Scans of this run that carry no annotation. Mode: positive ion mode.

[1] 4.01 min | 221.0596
         m/z    Rel. Int.
     198.044            5
     193.039            6
     180.033            5
     175.111            6
     175.028           85
     174.986            7
     161.096            4
     157.017          100
     139.007           18
     123.081            8

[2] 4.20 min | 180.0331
         m/z    Rel. Int.
     157.017            2
     139.018            4
     138.091            5
     134.012            5
     131.974            4
     128.951            3
     125.055            3
     116.002           52
     113.964           14
      97.992          100

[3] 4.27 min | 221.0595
         m/z    Rel. Int.
     193.038            5
     180.033            6
     175.112            4
     175.028           86
     174.986            4
     163.112           11
     161.096            6
     157.017          100
     139.006           17
     123.081           14

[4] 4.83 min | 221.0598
         m/z    Rel. Int.
     193.039            5
     180.033            8
     175.112            6
     175.028           86
     163.112           11
     161.096            6
     157.017          100
     139.007           19
     123.081           18
     121.101            5

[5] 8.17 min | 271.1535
         m/z    Rel. Int.
     271.151           69
     197.079           46
     123.081           94
     113.060          100
     111.081           36
     109.102           53
     101.060           60
      99.044           39
      97.065           91
      95.086           62

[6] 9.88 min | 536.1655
         m/z    Rel. Int.
     415.037           14
     359.028            7
     344.976           12
     299.062          100
     283.031            6
     281.051           16
     239.095            8
     167.055           23
     149.045           18
      91.058            9

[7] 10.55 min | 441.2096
         m/z    Rel. Int.
     367.174           17
     311.147           54
     253.104           30
     251.126           22
     237.109           34
     197.079           26
     181.084           21
     137.058           66
     123.081           19
     123.042          100

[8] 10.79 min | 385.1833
         m/z    Rel. Int.
     385.182           71
     311.147           18
     255.120          100
     237.110           13
     197.078           21
     195.100           13
     183.063           18
     181.084           21
     137.057           43
     123.042           64

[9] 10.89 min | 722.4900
         m/z    Rel. Int.
     663.454           46
     607.391           62
     551.328           51
     495.266          100
     439.203           54
     383.141           23
     359.933            3
     327.079            7
     164.205            3
     136.019            3

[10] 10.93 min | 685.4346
         m/z    Rel. Int.
     685.444          100
     603.370            6
     408.763            6
     197.080            5
     195.100            6
     181.084            9
     137.058           12
     123.042           23

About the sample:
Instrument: Q Exactive
Study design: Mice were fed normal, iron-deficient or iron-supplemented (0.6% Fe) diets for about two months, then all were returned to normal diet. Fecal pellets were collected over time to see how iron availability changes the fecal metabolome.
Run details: run type: blank; method: C18 reverse phase, ESI positive, Q Exactive, microflow
Data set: 09182020 Mouse diet study microflow
Tags: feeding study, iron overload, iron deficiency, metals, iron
